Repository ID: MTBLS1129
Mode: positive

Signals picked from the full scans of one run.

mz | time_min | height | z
729.685 | 4.05 | 5.3e4 | -
963.255 | 4.05 | 4.9e4 | 3
977.945 | 4.05 | 4.6e4 | 1
727.707 | 4.05 | 4.4e4 | -
588.141 | 4.05 | 4.0e4 | 1
964.914 | 4.05 | 3.8e4 | 3
583.160 | 4.05 | 3.1e4 | -
587.942 | 4.05 | 2.3e4 | -
577.164 | 4.05 | 2.3e4 | -
589.745 | 4.05 | 2.1e4 | -
966.566 | 4.05 | 2.0e4 | 3
588.741 | 4.05 | 1.7e4 | -
590.343 | 4.05 | 1.7e4 | -
968.879 | 4.05 | 1.6e4 | -
734.932 | 4.05 | 1.5e4 | 2
584.939 | 4.05 | 1.2e4 | -
593.343 | 4.05 | 1.1e4 | -
738.718 | 4.06 | 5.5e4 | -
591.759 | 4.06 | 4.9e4 | -
597.147 | 4.06 | 4.8e4 | -
739.956 | 4.06 | 4.4e4 | -
600.362 | 4.06 | 4.3e4 | -
597.347 | 4.06 | 4.0e4 | -
591.561 | 4.06 | 4.0e4 | -
599.368 | 4.06 | 3.8e4 | -
588.543 | 4.06 | 3.4e4 | -
980.596 | 4.06 | 3.1e4 | -
733.956 | 4.06 | 2.8e4 | -
587.754 | 4.06 | 2.8e4 | -
592.546 | 4.06 | 2.7e4 | -
599.149 | 4.06 | 2.6e4 | -
591.341 | 4.06 | 2.5e4 | -
592.944 | 4.06 | 2.4e4 | -
598.548 | 4.06 | 2.4e4 | -
981.244 | 4.06 | 2.2e4 | 3
597.547 | 4.06 | 2.1e4 | -
575.152 | 4.06 | 2.1e4 | -
734.205 | 4.06 | 1.8e4 | -
600.945 | 4.06 | 1.7e4 | -
730.922 | 4.06 | 1.7e4 | 1
499.640 | 4.06 | 1.6e4 | -
499.801 | 4.06 | 1.6e4 | -
732.175 | 4.06 | 1.5e4 | 2
593.143 | 4.06 | 1.5e4 | -
982.890 | 4.06 | 1.5e4 | 3
725.426 | 4.06 | 1.2e4 | -
605.949 | 4.06 | 4.7e4 | -
740.445 | 4.06 | 4.3e4 | -
994.265 | 4.06 | 4.2e4 | 3
606.151 | 4.06 | 4.2e4 | -
596.947 | 4.06 | 4.1e4 | 1
979.596 | 4.06 | 3.9e4 | 3
588.339 | 4.06 | 3.4e4 | -
585.968 | 4.06 | 3.1e4 | -
594.778 | 4.06 | 3.0e4 | -
607.552 | 4.06 | 2.8e4 | -
596.747 | 4.06 | 2.7e4 | -
997.896 | 4.06 | 2.6e4 | -
741.190 | 4.06 | 2.5e4 | -
506.317 | 4.06 | 2.4e4 | -
608.950 | 4.06 | 2.4e4 | -
745.209 | 4.06 | 2.2e4 | -
506.977 | 4.06 | 2.1e4 | -
741.930 | 4.06 | 1.8e4 | -
743.432 | 4.06 | 1.7e4 | -
600.144 | 4.06 | 1.6e4 | -
741.681 | 4.06 | 1.6e4 | -
714.431 | 4.06 | 1.4e4 | -
601.146 | 4.06 | 1.3e4 | -
600.572 | 4.07 | 5.5e4 | -
992.612 | 4.07 | 5.5e4 | 3
751.701 | 4.07 | 5.4e4 | -
977.932 | 4.07 | 5.3e4 | 3
599.778 | 4.07 | 4.7e4 | -
751.950 | 4.07 | 4.3e4 | -
609.572 | 4.07 | 3.8e4 | -
612.383 | 4.07 | 3.7e4 | -
605.748 | 4.07 | 3.7e4 | 1
514.313 | 4.07 | 3.5e4 | 3
754.438 | 4.07 | 2.6e4 | -
605.552 | 4.07 | 2.5e4 | -
752.937 | 4.07 | 2.5e4 | -
606.352 | 4.07 | 2.5e4 | -
510.653 | 4.07 | 2.3e4 | 3
996.250 | 4.07 | 2.2e4 | -
507.801 | 4.07 | 2.2e4 | -
754.187 | 4.07 | 2.2e4 | 2
998.230 | 4.07 | 2.1e4 | -
504.302 | 4.07 | 1.7e4 | -
746.437 | 4.07 | 1.6e4 | -
736.430 | 4.07 | 1.6e4 | -
602.348 | 4.07 | 1.5e4 | -
762.704 | 4.07 | 5.9e4 | -
614.756 | 4.07 | 5.0e4 | -
761.967 | 4.07 | 4.9e4 | -
608.581 | 4.07 | 4.7e4 | -
762.955 | 4.07 | 4.2e4 | -
513.654 | 4.07 | 4.0e4 | -
608.180 | 4.07 | 3.8e4 | -
614.553 | 4.07 | 3.8e4 | 1
513.488 | 4.07 | 3.1e4 | 3
616.756 | 4.07 | 2.9e4 | -
765.188 | 4.07 | 2.9e4 | -
598.166 | 4.07 | 2.8e4 | -
617.757 | 4.07 | 2.8e4 | -
616.158 | 4.07 | 2.6e4 | -
614.355 | 4.07 | 2.5e4 | -
744.955 | 4.07 | 2.3e4 | -
503.306 | 4.07 | 2.3e4 | -
506.145 | 4.07 | 2.2e4 | 3
615.156 | 4.07 | 2.0e4 | -
610.152 | 4.07 | 2.0e4 | -
763.693 | 4.07 | 1.8e4 | 2
602.549 | 4.07 | 1.7e4 | -
520.990 | 4.08 | 6.0e4 | -
521.655 | 4.08 | 5.4e4 | 2
617.385 | 4.08 | 5.3e4 | -
772.971 | 4.08 | 5.1e4 | -
773.463 | 4.08 | 4.9e4 | -
618.380 | 4.08 | 4.7e4 | -
521.818 | 4.08 | 4.7e4 | 3
623.763 | 4.08 | 4.1e4 | -
616.983 | 4.08 | 4.1e4 | -
520.823 | 4.08 | 4.1e4 | 3
518.159 | 4.08 | 4.0e4 | -
514.482 | 4.08 | 3.7e4 | -
614.956 | 4.08 | 3.2e4 | 1
776.194 | 4.08 | 3.2e4 | -
625.562 | 4.08 | 3.1e4 | -
633.970 | 4.08 | 3.0e4 | -
766.966 | 4.08 | 2.9e4 | -
618.958 | 4.08 | 2.7e4 | -
520.168 | 4.08 | 2.7e4 | -
765.448 | 4.08 | 2.6e4 | -
519.154 | 4.08 | 2.5e4 | -
601.766 | 4.08 | 2.3e4 | -
623.959 | 4.08 | 2.3e4 | -
623.162 | 4.08 | 2.2e4 | -
511.811 | 4.08 | 1.6e4 | -
505.975 | 4.08 | 1.6e4 | -
618.177 | 4.08 | 5.9e4 | -
783.978 | 4.08 | 5.6e4 | 2
525.490 | 4.08 | 5.5e4 | -
623.362 | 4.08 | 5.3e4 | -
623.564 | 4.08 | 4.8e4 | -
527.512 | 4.08 | 4.5e4 | -
621.189 | 4.08 | 4.2e4 | -
606.974 | 4.08 | 4.0e4 | -
517.986 | 4.08 | 3.1e4 | 3
522.480 | 4.08 | 3.0e4 | -
527.673 | 4.08 | 2.9e4 | -
785.217 | 4.08 | 2.6e4 | -
627.365 | 4.08 | 2.2e4 | -
632.368 | 4.09 | 5.8e4 | -
528.987 | 4.09 | 5.4e4 | 3
632.166 | 4.09 | 5.4e4 | 1
784.965 | 4.09 | 5.1e4 | -
632.568 | 4.09 | 5.1e4 | -
635.572 | 4.09 | 5.0e4 | -
634.572 | 4.09 | 4.8e4 | -
635.372 | 4.09 | 4.0e4 | -
536.825 | 4.09 | 4.0e4 | 3
626.767 | 4.09 | 3.9e4 | -
525.323 | 4.09 | 3.7e4 | 3
529.985 | 4.09 | 3.7e4 | -
634.372 | 4.09 | 3.7e4 | -
615.775 | 4.09 | 3.6e4 | -
526.319 | 4.09 | 3.6e4 | -
520.652 | 4.09 | 3.2e4 | -
529.808 | 4.09 | 3.0e4 | -
632.769 | 4.09 | 2.7e4 | -
627.766 | 4.09 | 2.6e4 | -
631.966 | 4.09 | 2.6e4 | -
524.662 | 4.09 | 2.6e4 | -
637.368 | 4.09 | 2.2e4 | -
758.449 | 4.09 | 1.8e4 | -
535.015 | 4.09 | 5.5e4 | -
534.844 | 4.09 | 5.5e4 | -
532.661 | 4.09 | 5.4e4 | 3
640.974 | 4.09 | 5.4e4 | 1
644.592 | 4.09 | 5.0e4 | -
641.373 | 4.09 | 4.9e4 | 1
536.003 | 4.09 | 4.7e4 | -
638.802 | 4.09 | 4.6e4 | -
644.775 | 4.09 | 4.4e4 | -
624.581 | 4.09 | 4.0e4 | -
532.169 | 4.09 | 4.0e4 | -
633.371 | 4.09 | 4.0e4 | -
636.769 | 4.09 | 3.8e4 | -
795.474 | 4.09 | 3.8e4 | 2
651.978 | 4.09 | 3.7e4 | -
629.992 | 4.09 | 3.5e4 | -
532.014 | 4.09 | 3.4e4 | -
642.576 | 4.09 | 3.4e4 | -
643.171 | 4.09 | 3.2e4 | -
788.984 | 4.09 | 2.8e4 | -
636.371 | 4.09 | 2.8e4 | -
798.211 | 4.09 | 2.8e4 | 2
652.978 | 4.09 | 2.7e4 | -
537.657 | 4.09 | 2.6e4 | -
628.185 | 4.09 | 2.6e4 | -
637.771 | 4.09 | 2.6e4 | -
796.220 | 4.09 | 2.4e4 | -
649.979 | 4.10 | 5.9e4 | -
806.729 | 4.10 | 5.6e4 | -
816.243 | 4.10 | 5.6e4 | 2
542.519 | 4.10 | 5.4e4 | -
805.992 | 4.10 | 5.2e4 | -
645.578 | 4.10 | 4.7e4 | -
533.663 | 4.10 | 4.6e4 | -
542.022 | 4.10 | 4.6e4 | -
647.608 | 4.10 | 4.3e4 | -
649.775 | 4.10 | 4.3e4 | -
544.829 | 4.10 | 4.1e4 | -
806.984 | 4.10 | 3.9e4 | -
540.815 | 4.10 | 3.7e4 | 2
641.574 | 4.10 | 3.3e4 | -
545.316 | 4.10 | 3.2e4 | -
645.375 | 4.10 | 3.1e4 | -
554.322 | 4.10 | 3.1e4 | -
640.773 | 4.10 | 2.9e4 | -
541.662 | 4.10 | 2.8e4 | -
544.313 | 4.10 | 2.7e4 | -
637.173 | 4.10 | 2.4e4 | -
815.758 | 4.10 | 6.1e4 | -
539.997 | 4.10 | 5.6e4 | 3
549.347 | 4.10 | 5.4e4 | -
551.505 | 4.10 | 4.9e4 | -
817.987 | 4.10 | 4.6e4 | -
817.735 | 4.10 | 4.5e4 | -
650.177 | 4.10 | 4.4e4 | -
551.820 | 4.10 | 4.2e4 | 2
653.180 | 4.10 | 4.1e4 | 1
658.384 | 4.10 | 3.7e4 | -
547.024 | 4.10 | 3.4e4 | -
539.674 | 4.10 | 3.4e4 | -
660.785 | 4.10 | 3.1e4 | -
555.319 | 4.10 | 2.9e4 | -
650.380 | 4.10 | 2.8e4 | -
651.378 | 4.10 | 2.7e4 | -
810.998 | 4.10 | 2.7e4 | 2
660.586 | 4.10 | 2.7e4 | -
554.024 | 4.11 | 5.9e4 | -
826.013 | 4.11 | 5.8e4 | 2
661.415 | 4.11 | 5.7e4 | -
559.324 | 4.11 | 5.6e4 | -
658.784 | 4.11 | 5.4e4 | -
658.583 | 4.11 | 5.0e4 | -
548.330 | 4.11 | 4.6e4 | -
658.982 | 4.11 | 4.4e4 | -
548.158 | 4.11 | 4.2e4 | -
542.670 | 4.11 | 4.2e4 | -
661.986 | 4.11 | 4.1e4 | -
669.791 | 4.11 | 3.8e4 | -
828.993 | 4.11 | 3.8e4 | -
660.984 | 4.11 | 3.6e4 | -
555.502 | 4.11 | 3.5e4 | -
556.323 | 4.11 | 3.2e4 | -
656.412 | 4.11 | 3.0e4 | -
669.586 | 4.11 | 3.0e4 | -
561.824 | 4.11 | 2.9e4 | -
668.991 | 4.11 | 2.5e4 | -
659.182 | 4.11 | 2.2e4 | -
667.591 | 4.12 | 5.9e4 | -
566.507 | 4.12 | 5.2e4 | -
667.388 | 4.12 | 5.1e4 | -
670.218 | 4.12 | 4.9e4 | -
555.174 | 4.12 | 4.8e4 | -
671.007 | 4.12 | 4.4e4 | -
667.790 | 4.12 | 4.3e4 | -
561.184 | 4.12 | 4.3e4 | -
670.790 | 4.12 | 3.8e4 | -
679.414 | 4.12 | 3.7e4 | -
665.216 | 4.12 | 3.7e4 | -
562.823 | 4.12 | 3.5e4 | -
576.332 | 4.12 | 3.4e4 | -
840.000 | 4.12 | 3.3e4 | -
553.172 | 4.12 | 3.0e4 | -
566.324 | 4.12 | 2.9e4 | -
568.327 | 4.12 | 2.5e4 | -
561.531 | 4.12 | 6.0e4 | -
676.398 | 4.12 | 5.7e4 | -
838.257 | 4.12 | 5.6e4 | 2
670.016 | 4.12 | 5.6e4 | -
675.812 | 4.12 | 5.4e4 | -
848.026 | 4.12 | 5.4e4 | 2
837.017 | 4.12 | 5.3e4 | 2
568.856 | 4.12 | 4.7e4 | -
573.832 | 4.12 | 4.7e4 | -
561.353 | 4.12 | 4.6e4 | -
566.826 | 4.12 | 4.6e4 | 2
569.181 | 4.12 | 4.5e4 | -
674.022 | 4.12 | 4.2e4 | -
676.594 | 4.12 | 4.1e4 | 1
676.196 | 4.12 | 3.9e4 | -
560.178 | 4.12 | 3.7e4 | -
682.831 | 4.12 | 3.6e4 | -
850.762 | 4.12 | 3.6e4 | -
687.201 | 4.12 | 3.4e4 | -
851.008 | 4.12 | 3.0e4 | -
563.824 | 4.12 | 2.6e4 | -
570.827 | 4.12 | 2.2e4 | -
569.035 | 4.13 | 5.9e4 | -
575.190 | 4.13 | 5.1e4 | -
685.202 | 4.13 | 5.0e4 | -
570.684 | 4.13 | 4.5e4 | -
685.400 | 4.13 | 4.4e4 | -
679.600 | 4.13 | 4.1e4 | 1
688.403 | 4.13 | 4.0e4 | -
684.999 | 4.13 | 3.7e4 | -
670.418 | 4.13 | 3.7e4 | -
568.537 | 4.13 | 3.7e4 | -
577.333 | 4.13 | 3.6e4 | -
687.399 | 4.13 | 3.2e4 | -
578.333 | 4.13 | 3.0e4 | -
574.828 | 4.13 | 2.9e4 | -
855.523 | 4.13 | 2.9e4 | -
677.799 | 4.13 | 2.8e4 | -
309.190 | 4.13 | 2.6e4 | -
680.401 | 4.13 | 2.2e4 | -
860.277 | 4.13 | 4.8e4 | 2
691.637 | 4.13 | 4.5e4 | -
686.402 | 4.13 | 4.5e4 | -
694.004 | 4.13 | 4.4e4 | 1
582.686 | 4.13 | 4.3e4 | -
583.841 | 4.13 | 4.2e4 | -
693.804 | 4.13 | 4.2e4 | -
859.029 | 4.13 | 3.9e4 | 2
694.205 | 4.13 | 3.7e4 | -
689.805 | 4.13 | 3.3e4 | -
689.401 | 4.13 | 3.1e4 | -
581.836 | 4.13 | 2.9e4 | -
701.627 | 4.14 | 5.8e4 | -
588.857 | 4.14 | 5.6e4 | -
592.195 | 4.14 | 5.4e4 | 2
583.199 | 4.14 | 5.4e4 | -
871.282 | 4.14 | 4.9e4 | 2
696.435 | 4.14 | 4.9e4 | -
598.347 | 4.14 | 4.8e4 | -
591.844 | 4.14 | 4.7e4 | 1
584.840 | 4.14 | 4.6e4 | 2
870.795 | 4.14 | 4.3e4 | -
584.544 | 4.14 | 4.3e4 | -
582.339 | 4.14 | 4.2e4 | -
702.611 | 4.14 | 3.9e4 | -
697.410 | 4.14 | 3.8e4 | -
703.008 | 4.14 | 3.7e4 | -
702.809 | 4.14 | 3.5e4 | -
872.765 | 4.14 | 3.4e4 | -
702.411 | 4.14 | 3.4e4 | -
698.409 | 4.14 | 3.4e4 | -
709.247 | 4.14 | 3.3e4 | -
503.311 | 4.14 | 3.0e4 | -
560.344 | 4.14 | 2.9e4 | -
700.437 | 4.14 | 2.8e4 | -
695.206 | 4.14 | 2.8e4 | -
695.406 | 4.14 | 2.5e4 | -
717.848 | 4.14 | 6.1e4 | -
591.193 | 4.14 | 5.8e4 | 3
708.445 | 4.14 | 5.7e4 | -
603.348 | 4.14 | 4.9e4 | -
265.166 | 4.14 | 4.3e4 | -
599.349 | 4.14 | 4.2e4 | -
723.440 | 4.14 | 4.0e4 | -
589.342 | 4.14 | 4.0e4 | 2
705.235 | 4.14 | 4.0e4 | -
711.415 | 4.14 | 3.5e4 | -
881.042 | 4.14 | 3.4e4 | -
711.614 | 4.14 | 3.3e4 | -
706.414 | 4.14 | 2.7e4 | -
767.470 | 4.14 | 2.7e4 | -
199.125 | 4.14 | 2.5e4 | -
892.306 | 4.15 | 6.0e4 | 2
718.847 | 4.15 | 5.8e4 | -
604.709 | 4.15 | 4.2e4 | 2
728.644 | 4.15 | 4.2e4 | -
597.199 | 4.15 | 4.2e4 | -
604.349 | 4.15 | 4.2e4 | 2
893.292 | 4.15 | 3.8e4 | 2
606.851 | 4.15 | 3.8e4 | -
720.622 | 4.15 | 3.2e4 | -
718.046 | 4.15 | 3.2e4 | -
600.345 | 4.15 | 3.0e4 | -
722.622 | 4.15 | 2.5e4 | -
610.855 | 4.15 | 5.4e4 | -
904.548 | 4.15 | 5.4e4 | -
903.311 | 4.15 | 5.2e4 | 2
726.051 | 4.15 | 4.5e4 | -
620.363 | 4.15 | 4.1e4 | -
604.197 | 4.15 | 3.9e4 | -
606.556 | 4.15 | 3.8e4 | -
610.355 | 4.15 | 3.7e4 | -
177.112 | 4.15 | 3.6e4 | -
612.208 | 4.15 | 3.4e4 | -
729.429 | 4.15 | 3.3e4 | -
904.298 | 4.15 | 3.1e4 | -
525.325 | 4.15 | 2.7e4 | -
731.431 | 4.15 | 2.5e4 | -
619.357 | 4.15 | 2.2e4 | -
735.462 | 4.16 | 5.6e4 | -
